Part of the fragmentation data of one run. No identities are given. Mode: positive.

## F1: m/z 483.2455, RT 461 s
ms2 = [(93.0619,10.1),(95.0838,8.0),(96.0854,8.3),(98.9845,10.6),(104.1081,62.9),(107.0885,7.9),(121.1040,11.1),(123.0387,6.6),(123.0783,7.2),(125.0015,24.6),(135.1165,14.0),(137.1395,6.4),(145.1100,6.7),(147.1177,9.4),(148.9971,100.0),(149.9978,6.9),(155.0087,18.1),(175.1503,6.3),(184.0721,66.5),(187.1440,7.1),(313.2728,72.1),(314.2799,9.5),(317.1950,9.6),(335.2591,81.4),(336.2582,14.4),(339.2209,6.0),(358.2365,6.1),(483.2460,16.4)]

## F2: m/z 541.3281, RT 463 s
ms2 = [(104.1063,35.9),(146.9808,23.2),(184.0734,14.7),(240.1058,5.2),(265.2520,3.9),(335.2585,3.3),(339.2910,26.6),(441.2310,3.5),(475.2130,6.0),(485.1099,3.9),(485.1906,3.7),(485.2620,100.0),(486.2662,8.4),(501.2260,3.4),(504.3510,6.2),(505.3445,4.3),(539.3201,17.6),(541.3322,3.6)]

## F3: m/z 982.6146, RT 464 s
ms2 = [(104.1055,18.1),(184.0741,60.6),(185.0771,4.5),(504.3403,6.2),(522.2867,5.7),(522.3540,100.0),(523.3583,36.5),(524.3557,5.5)]

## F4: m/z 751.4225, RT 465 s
ms2 = [(121.1012,3.0),(162.1013,3.0),(184.0720,5.4),(189.9870,3.3),(225.1500,3.1),(243.0798,4.0),(283.1566,5.1),(284.1582,4.1),(326.0992,4.2),(437.1923,4.2),(464.2169,3.0),(473.1919,3.4),(491.2617,18.6),(492.2549,8.2),(501.2198,3.6),(502.2503,4.7),(522.3547,4.1),(621.2730,4.2),(751.4225,100.0)]

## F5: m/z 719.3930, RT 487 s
ms2 = [(85.0177,1.1),(107.0829,1.6),(109.0231,1.8),(111.1239,1.2),(137.0942,1.4),(145.1031,1.2),(230.9919,1.2),(251.1259,1.6),(257.0665,1.3),(261.2221,1.6),(290.0692,1.1),(317.1848,1.2),(335.2574,4.0),(337.2674,2.5),(369.2021,1.1),(441.1744,19.1),(442.1400,1.2),(443.1698,1.1),(450.2115,1.3),(469.2076,1.1),(491.2541,2.8),(497.3188,1.4),(519.2916,11.5),(520.2931,5.6),(557.3375,1.3),(653.1311,1.3),(717.3810,2.7),(719.3958,100.0)]

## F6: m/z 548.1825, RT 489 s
ms2 = [(104.1061,26.5),(114.9462,4.1),(184.0723,100.0),(185.0770,4.1),(185.9083,4.3),(188.9232,5.3),(202.9408,11.2),(209.9408,7.8),(211.9189,9.6),(219.9420,4.8),(227.9457,16.4),(229.9241,21.1),(230.9328,9.0),(239.9457,9.4),(242.9904,4.7),(245.9571,11.9),(247.9376,51.3),(248.9374,5.4),(252.9449,5.7),(254.9305,4.3),(257.9608,11.5),(272.9449,6.5),(283.9640,7.4),(285.9550,26.4),(286.9587,4.2),(319.1968,4.1),(334.1561,7.8),(419.1889,5.1)]

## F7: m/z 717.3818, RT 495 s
ms2 = [(123.0821,3.4),(135.1171,2.8),(163.0758,2.9),(169.0228,3.5),(219.1821,2.7),(223.1261,3.8),(231.2096,2.9),(249.1074,6.2),(259.2124,3.2),(293.0598,2.8),(333.2453,4.5),(441.1656,2.7),(461.2009,2.7),(467.1864,12.1),(491.2614,25.3),(492.2604,7.6),(615.2634,2.7),(717.3841,100.0)]

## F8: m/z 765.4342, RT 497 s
ms2 = [(81.0724,5.1),(175.0307,6.3),(311.2681,6.8),(467.2156,8.6),(491.2597,9.8),(505.6029,5.2),(515.2368,15.3),(663.3668,7.3),(763.4129,15.2),(765.4385,100.0)]

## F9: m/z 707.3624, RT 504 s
ms2 = [(109.0985,4.3),(145.1016,4.3),(157.1044,4.4),(159.1204,4.3),(161.1331,4.9),(173.0417,4.9),(187.9736,4.8),(203.1428,4.3),(242.0993,4.4),(335.2572,4.7),(588.4322,4.4),(598.9824,4.3),(707.3660,100.0)]

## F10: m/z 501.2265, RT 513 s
ms2 = [(136.9293,8.5),(154.9409,10.1),(164.9630,33.4),(182.9745,38.8),(190.9441,6.9),(192.9553,7.2),(200.9831,57.9),(210.9684,7.4),(218.9915,100.0),(220.9901,14.0),(228.9829,9.0),(236.1504,8.1),(238.9979,43.3),(241.0135,8.7),(242.0099,9.0),(257.0083,42.0),(275.0145,7.7),(319.1948,29.2),(320.1960,14.4),(337.2033,68.8),(337.2686,6.3),(338.2057,16.0),(399.1570,8.3),(445.2120,6.5),(455.1781,6.4),(473.1974,20.0),(483.2137,11.9),(501.2298,10.9)]

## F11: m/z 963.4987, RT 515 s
ms2 = [(221.1275,4.9),(253.1430,5.8),(257.0066,6.2),(337.2073,18.9),(337.2746,29.1),(338.2746,6.4),(345.1297,6.2),(365.0066,4.7),(427.1925,6.2),(442.2103,5.2),(445.2041,12.2),(469.3505,4.7),(473.2050,36.9),(483.2130,14.7),(501.2279,100.0),(502.2338,24.0),(503.2317,10.9),(507.2406,6.3),(609.2255,6.3),(683.2676,11.5),(702.2889,5.4),(763.4542,7.5),(963.5110,22.1)]

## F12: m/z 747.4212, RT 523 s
ms2 = [(101.0271,2.4),(135.1187,2.2),(179.1432,2.4),(184.0726,2.3),(185.0423,3.0),(193.1234,3.0),(203.0524,2.7),(212.1507,2.3),(253.0675,2.8),(271.0915,2.5),(316.2168,2.3),(335.2560,6.0),(407.1770,2.9),(432.8011,2.3),(457.2047,2.5),(469.1995,7.3),(519.2930,26.6),(520.3039,9.2),(521.3160,3.3),(745.4124,2.4),(747.4303,100.0)]

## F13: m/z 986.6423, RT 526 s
ms2 = [(104.1057,21.9),(184.0720,48.8),(506.3622,8.1),(507.3674,3.3),(524.3710,100.0),(525.3734,22.0),(546.3452,3.9)]

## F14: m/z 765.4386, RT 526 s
ms2 = [(104.1074,9.2),(107.0822,4.4),(112.0869,4.3),(184.0750,12.7),(269.1402,13.6),(284.1165,4.0),(335.2574,4.2),(373.1423,4.3),(485.1884,5.6),(487.2119,9.3),(519.2985,11.9),(520.5909,4.7),(763.4212,16.3),(765.4411,100.0)]

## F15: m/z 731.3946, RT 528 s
ms2 = [(83.0503,6.1),(115.0393,8.3),(117.0716,5.7),(184.0747,24.2),(193.1276,5.4),(251.0943,6.1),(307.2255,5.5),(323.1467,5.7),(481.2127,9.3),(487.2749,6.3),(491.2604,19.6),(492.2614,5.7),(594.2902,5.7),(727.4454,5.5),(728.4693,7.3),(729.4703,6.4),(731.3969,100.0)]

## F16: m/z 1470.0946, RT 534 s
ms2 = [(120.0792,20.8),(133.0621,12.5),(254.1105,25.5),(263.1086,12.2),(267.1504,27.9),(280.1285,100.0),(281.1304,16.3),(284.1952,11.7),(295.1429,27.6),(341.1461,17.4),(359.1602,16.2),(365.1453,16.0),(407.1734,10.3),(425.1921,13.4),(427.2026,21.3),(455.1816,17.5),(458.2155,10.3),(473.1982,19.2),(484.2150,10.2),(512.2164,15.9),(586.3965,10.2),(590.2755,9.9),(625.2977,9.7),(791.3318,9.8),(938.3964,12.1),(1051.5009,10.9),(1301.1511,9.9),(1414.1997,10.2)]

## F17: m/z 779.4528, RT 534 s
ms2 = [(123.0416,5.7),(195.1048,6.1),(307.2265,6.8),(385.1442,4.8),(437.1970,8.5),(457.0992,4.8),(501.2292,6.4),(519.2992,28.1),(520.2918,7.1),(623.2797,8.2),(638.0315,5.2),(663.3718,38.2),(664.3729,7.5),(738.9573,7.0),(777.4406,5.3),(779.4582,100.0)]

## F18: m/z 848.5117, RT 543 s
ms2 = [(101.0275,6.3),(109.0979,9.0),(163.1426,6.0),(169.0263,9.5),(191.0979,6.5),(274.2170,7.8),(285.1626,6.7),(313.2700,19.3),(314.2738,10.5),(351.2153,12.2),(519.3000,13.6),(520.2874,9.0),(523.3965,17.5),(569.2889,23.4),(570.3072,12.3),(622.0460,6.0),(685.4706,7.6),(845.5013,13.2),(848.5176,100.0)]

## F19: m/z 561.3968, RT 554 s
ms2 = [(81.0347,4.6),(96.0531,4.5),(109.0989,8.0),(164.9626,6.1),(165.0221,5.3),(218.9929,8.5),(349.1618,4.6),(449.2010,4.6),(561.3961,100.0)]

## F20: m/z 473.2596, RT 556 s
ms2 = [(130.0875,40.9),(196.9148,30.8),(201.9279,32.2),(214.9326,30.1),(217.0537,29.0),(234.9763,47.5),(248.9908,36.2),(265.2666,34.4),(333.0224,32.2),(339.2919,100.0)]

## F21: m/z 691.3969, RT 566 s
ms2 = [(95.0861,4.8),(123.0795,5.7),(190.9070,4.5),(207.1445,4.5),(219.1929,4.3),(223.0971,5.9),(251.1687,5.3),(301.1535,6.4),(338.2829,5.6),(413.1775,15.4),(415.1818,4.4),(438.1825,5.0),(519.3021,20.4),(540.0156,9.7),(578.9572,5.5),(603.0317,4.4),(691.4040,100.0)]

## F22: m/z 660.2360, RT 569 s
ms2 = [(147.1192,5.0),(149.1304,11.0),(177.1242,7.4),(181.1213,5.1),(184.0689,5.9),(195.1247,5.4),(233.1880,5.3),(269.1743,5.5),(307.2239,17.4),(413.2220,5.9),(513.1780,13.2),(514.2029,7.0),(525.2084,28.9),(526.2148,21.0),(527.2091,7.1),(555.1874,15.5),(556.1907,14.2),(557.1960,7.6),(574.2346,11.3),(586.2053,9.6),(601.1742,7.7),(601.2271,100.0),(602.2284,49.4),(603.1646,6.3),(603.2339,29.6),(604.2302,7.6),(629.2230,34.6),(630.2352,15.7)]

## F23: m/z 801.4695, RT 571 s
ms2 = [(133.0652,5.3),(184.0709,9.1),(221.1495,6.1),(239.1282,6.5),(282.2695,5.8),(301.2103,5.5),(307.2299,5.4),(333.2036,11.4),(491.2568,25.7),(492.2644,8.9),(543.3762,6.0),(551.2855,8.8),(799.4616,29.0),(801.4763,100.0)]

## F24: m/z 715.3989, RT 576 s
ms2 = [(93.0696,2.8),(121.0801,2.5),(135.1178,2.7),(147.1154,2.4),(149.1301,3.4),(243.0831,2.5),(247.1245,4.8),(267.1383,2.5),(307.2256,2.6),(313.2747,4.2),(337.1657,2.4),(465.2032,6.6),(466.2199,2.8),(484.0371,2.6),(491.2567,24.5),(492.2728,6.7),(553.3428,3.9),(657.2892,2.4),(685.4406,2.5),(715.4040,100.0)]

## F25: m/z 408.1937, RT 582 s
ms2 = [(105.0699,5.0),(121.1021,4.5),(135.1162,5.1),(145.0982,5.6),(159.1133,9.3),(165.0892,5.4),(215.0338,4.9),(227.0493,4.7),(238.0629,4.3),(243.0686,6.3),(255.0722,5.5),(256.0771,6.8),(257.0316,4.8),(275.0664,8.2),(279.0509,4.3),(281.0875,4.2),(283.1131,4.1),(285.1286,3.9),(291.1095,4.1),(295.1082,4.4),(331.1439,10.8),(333.1511,23.7),(334.1558,7.4),(335.1661,100.0),(336.1719,14.0),(340.2271,4.7),(351.1645,11.5),(353.1718,7.6)]

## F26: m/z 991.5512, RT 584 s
ms2 = [(681.3392,8.7),(713.3343,5.2),(991.5637,100.0)]

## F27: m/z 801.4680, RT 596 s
ms2 = [(94.0688,2.7),(145.0616,3.0),(149.1461,2.6),(184.0579,2.5),(217.1180,3.1),(231.0158,2.6),(305.1758,4.0),(313.2657,4.9),(329.2388,2.6),(333.1972,4.2),(335.2650,5.8),(337.1407,2.9),(345.1932,3.4),(357.1691,2.6),(363.2060,3.2),(430.2351,2.5),(491.2643,29.9),(492.2704,4.0),(519.2903,4.1),(523.2522,5.1),(536.2196,3.5),(551.2820,8.2),(621.4178,2.9),(623.4242,3.3),(625.4449,2.5),(798.4709,2.9),(801.4747,100.0)]

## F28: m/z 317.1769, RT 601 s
ms2 = [(105.0689,2.6),(110.9731,6.8),(123.0831,3.1),(128.9850,4.9),(143.0030,3.5),(146.9960,6.4),(161.0105,4.2),(171.0320,2.8),(178.0741,2.0),(179.0196,3.7),(187.0774,3.6),(189.0408,2.1),(221.8777,2.3),(235.0569,2.0),(239.0951,4.7),(240.1017,2.3),(245.1010,3.5),(258.1182,2.1),(259.0432,2.2),(261.1092,2.5),(261.1300,2.5),(265.1129,4.4),(279.1267,6.0),(289.1834,2.1),(291.1349,3.4),(317.1797,100.0)]

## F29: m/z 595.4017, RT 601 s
ms2 = [(317.1781,100.0),(318.1808,20.3),(335.1886,40.5),(336.1937,8.3)]

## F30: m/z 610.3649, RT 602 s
ms2 = [(224.0479,8.5),(239.0508,10.0),(241.0657,9.3),(243.0674,10.1),(255.0692,17.2),(264.0837,13.1),(276.0838,15.7),(277.0865,9.2),(278.0988,11.8),(281.0823,15.8),(282.0996,12.2),(284.1178,12.4),(287.0685,9.1),(288.0776,8.6),(289.0815,18.8),(290.0937,13.1),(301.0921,17.1),(303.1038,30.5),(317.1227,12.3),(317.1813,13.3),(326.0958,9.9),(328.1102,16.7),(329.1179,13.3),(330.1268,52.2),(331.1365,17.5),(332.1452,100.0),(333.1481,61.6),(346.1221,8.4)]

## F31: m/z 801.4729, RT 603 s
ms2 = [(181.0836,0.6),(184.0742,1.4),(197.0802,0.7),(243.0828,0.7),(307.2266,1.4),(311.0979,0.7),(317.1755,0.7),(333.2021,7.3),(334.2106,0.7),(335.2547,0.6),(491.1876,0.8),(491.2617,20.4),(492.2632,7.8),(493.2625,1.0),(519.3022,0.7),(523.2580,0.6),(551.2813,7.2),(552.2943,1.2),(689.3864,1.1),(690.3804,0.7),(703.3982,1.2),(799.4541,1.8),(801.4753,100.0)]

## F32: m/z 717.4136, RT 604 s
ms2 = [(99.0472,4.7),(109.0996,3.5),(135.1129,2.8),(181.1266,3.0),(195.1015,4.1),(219.1162,2.7),(221.1094,4.3),(243.0916,3.2),(279.2273,2.9),(282.0761,2.7),(311.0017,2.8),(317.1772,14.4),(335.1918,12.4),(349.1602,4.2),(439.1887,11.0),(440.1814,3.1),(441.2018,3.4),(519.2855,21.8),(520.2973,4.2),(555.3730,2.9),(556.3676,3.0),(715.4212,4.2),(717.4166,100.0)]

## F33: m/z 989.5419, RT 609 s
ms2 = [(93.0435,4.0),(211.1436,4.4),(519.2928,4.2),(681.3499,4.3),(682.3423,4.8),(989.5433,100.0)]

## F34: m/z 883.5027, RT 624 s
ms2 = [(627.2629,11.0),(628.2726,3.2),(659.3663,9.2),(721.4409,2.6),(825.5283,3.2),(883.5086,100.0)]

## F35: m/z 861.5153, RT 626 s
ms2 = [(105.0705,3.8),(107.0503,4.6),(107.0855,3.6),(109.1021,4.4),(119.0872,3.3),(128.0583,3.1),(147.1147,22.6),(161.1314,10.9),(171.1184,14.3),(179.1434,4.6),(189.1283,11.5),(207.1385,30.1),(239.2410,6.5),(281.1753,98.3),(282.1791,22.5),(313.2720,93.6),(314.2811,16.2),(315.2848,3.7),(519.4046,100.0),(520.4069,39.0),(861.5276,7.2)]

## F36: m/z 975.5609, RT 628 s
ms2 = [(321.0509,3.9),(353.2661,5.2),(681.3400,11.3),(682.3545,5.7),(697.3442,7.2),(814.5223,2.9),(975.5634,100.0)]

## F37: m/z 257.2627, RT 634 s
ms2 = [(115.9634,17.9),(148.9694,31.0),(149.9473,58.7),(151.9454,42.0),(160.9751,30.3),(166.9821,28.7),(168.9790,48.2),(172.1747,25.0),(175.9880,18.4),(199.8637,21.8),(207.8763,19.0),(228.8773,23.4),(257.2665,100.0)]

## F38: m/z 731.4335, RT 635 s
ms2 = [(97.0256,5.0),(135.1180,3.0),(153.1269,3.2),(159.1103,2.8),(184.0735,14.0),(185.0834,3.0),(205.0131,4.2),(243.0799,3.4),(269.1815,4.1),(308.2413,2.7),(317.1888,2.7),(335.2564,3.6),(453.2101,22.7),(497.3068,3.1),(519.2902,24.1),(520.3024,8.2),(623.3900,3.3),(729.4498,4.4),(731.4351,100.0)]

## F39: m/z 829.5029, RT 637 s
ms2 = [(79.0544,2.2),(135.1149,2.4),(173.1333,2.3),(184.0764,6.6),(296.0332,2.1),(333.1841,3.4),(333.2078,3.7),(334.2041,2.5),(369.2289,2.1),(450.1006,2.5),(482.1527,2.2),(497.2990,2.1),(519.2876,12.9),(549.2635,5.0),(551.2810,5.8),(552.2928,4.9),(827.3976,3.0),(827.4932,23.5),(829.5031,100.0)]

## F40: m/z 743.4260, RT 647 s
ms2 = [(91.0413,1.4),(93.0577,0.8),(93.0726,0.9),(95.0801,1.2),(127.0394,1.5),(149.1340,1.1),(171.1125,1.4),(197.0529,0.8),(207.1407,1.6),(247.1273,1.4),(248.8751,1.1),(281.1720,1.0),(301.2212,1.0),(307.2434,0.9),(308.2278,0.8),(317.1745,1.1),(335.2233,0.8),(335.2512,1.0),(337.2693,0.9),(465.2074,18.9),(466.2134,6.3),(467.2115,1.0),(519.2925,14.5),(520.3042,4.5),(581.3888,1.3),(582.3859,0.8),(583.4053,0.9),(743.4345,100.0)]

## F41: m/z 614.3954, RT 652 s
ms2 = [(119.0881,5.0),(135.1166,5.3),(151.0763,6.5),(195.1133,8.3),(224.0460,6.1),(227.0528,5.9),(238.0646,6.1),(242.0618,5.0),(255.0679,12.3),(256.0751,9.4),(275.0698,16.3),(277.0883,28.3),(278.1011,17.1),(281.0889,13.4),(289.0982,5.8),(291.0993,10.5),(292.1099,9.1),(293.0789,5.6),(293.1134,5.5),(295.0974,25.7),(296.1064,6.9),(303.1073,5.5),(309.1148,5.3),(332.1434,27.0),(333.1504,9.0),(334.1592,100.0),(335.1634,38.8),(336.1641,10.0)]

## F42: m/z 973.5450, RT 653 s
ms2 = [(227.1278,2.2),(259.2085,1.5),(285.0792,1.7),(334.1703,2.8),(336.1731,4.9),(337.1686,5.3),(349.1596,1.6),(367.1724,1.6),(410.2025,2.6),(417.0281,1.4),(681.3323,4.9),(682.3436,1.6),(693.3358,1.9),(695.3201,6.2),(811.4911,1.7),(812.4996,1.8),(969.5739,4.7),(970.4685,1.5),(970.5809,4.5),(971.5573,2.0),(971.6001,2.5),(973.5522,100.0)]

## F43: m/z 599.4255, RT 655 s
ms2 = [(105.0680,3.4),(119.0837,3.7),(133.1029,3.1),(191.1406,3.7),(199.1462,3.3),(209.1327,5.8),(210.1380,3.3),(211.1475,3.4),(221.1519,3.4),(233.1520,5.2),(255.1751,3.5),(319.1957,34.7),(320.1984,6.0),(337.2049,100.0),(338.2082,18.8),(360.2190,3.5),(581.2886,3.7)]

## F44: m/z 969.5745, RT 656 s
ms2 = [(80.0579,3.4),(149.0945,3.9),(161.1358,3.1),(169.1217,2.7),(275.1238,2.8),(275.2021,4.0),(336.1722,2.9),(609.4406,3.6),(610.4489,3.3),(659.3623,4.7),(713.3486,3.8),(807.5266,3.3),(829.5159,3.9),(969.5768,100.0)]

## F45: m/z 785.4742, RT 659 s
ms2 = [(145.1004,3.1),(184.0727,100.0),(185.0755,6.1),(275.2000,5.4),(313.2683,3.0),(335.2619,3.9),(491.2588,13.5),(492.2657,4.5),(535.2833,5.0),(536.2935,3.2),(609.4553,4.7),(782.5715,4.9),(785.4790,93.3)]

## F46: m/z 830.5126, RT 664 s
ms2 = [(123.0396,7.3),(184.0759,10.4),(239.2359,5.6),(249.1915,5.0),(313.2753,18.6),(333.2015,16.3),(335.1908,5.4),(349.2396,4.7),(383.2793,4.4),(413.2170,9.1),(507.4006,22.7),(508.4110,12.0),(519.2964,39.7),(520.2994,8.8),(551.2817,20.8),(552.2948,10.5),(651.4393,6.2),(652.1535,4.7),(663.3553,5.3),(828.4877,4.9),(830.5069,100.0)]

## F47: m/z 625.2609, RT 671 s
ms2 = [(393.9691,3.8),(455.9887,3.3),(475.9921,4.2),(477.9914,6.3),(540.0073,17.1),(541.0097,3.8),(558.0198,4.9),(622.0289,100.0),(623.0319,31.3)]

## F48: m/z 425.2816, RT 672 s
ms2 = [(93.0712,4.2),(118.9827,4.1),(149.1377,3.9),(209.0760,4.5),(209.1030,4.2),(217.0751,4.8),(223.0573,4.2),(229.0696,4.1),(231.0923,4.8),(245.1068,5.1),(267.0905,4.7),(269.1013,5.8),(270.1102,5.2),(271.1291,4.5),(285.1063,9.3),(287.1035,5.6),(289.9406,4.0),(291.1258,5.8),(295.1112,4.2),(309.1330,7.7),(317.1740,14.1),(335.1870,4.4),(349.1616,8.8),(367.1875,3.8),(373.2150,4.4),(375.2451,4.0),(425.2856,100.0)]

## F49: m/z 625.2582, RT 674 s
ms2 = [(393.9708,4.3),(455.9875,3.1),(475.9917,4.3),(477.9878,6.2),(540.0054,17.3),(541.0106,3.6),(558.0175,5.8),(622.0289,100.0),(623.0309,32.5)]

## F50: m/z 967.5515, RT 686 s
ms2 = [(313.2290,3.4),(366.2146,2.5),(659.3643,4.5),(711.3193,5.1),(712.3244,3.2),(967.5620,100.0)]

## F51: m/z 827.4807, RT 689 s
ms2 = [(184.0725,3.9),(216.1064,4.1),(267.1214,3.8),(331.1866,4.9),(333.1932,7.1),(409.1795,4.7),(519.2874,20.8),(520.2856,6.9),(547.2394,4.0),(549.2704,7.2),(825.4598,17.5),(827.4896,100.0)]

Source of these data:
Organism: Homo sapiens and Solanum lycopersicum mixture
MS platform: maXis
Preparation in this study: Extraction in 70/30 MeOH/water, Oasis HLB SPE, resuspension with amitriptyline internal standard. UHPLC on Kinetex C18 or C18 polar columns, Maxis II qTOF, positive mode, triplicate injections.
Material: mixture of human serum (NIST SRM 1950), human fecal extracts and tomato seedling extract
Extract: 70/30 methanol/water, SPE Oasis HLB
Serum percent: 25
Dataset: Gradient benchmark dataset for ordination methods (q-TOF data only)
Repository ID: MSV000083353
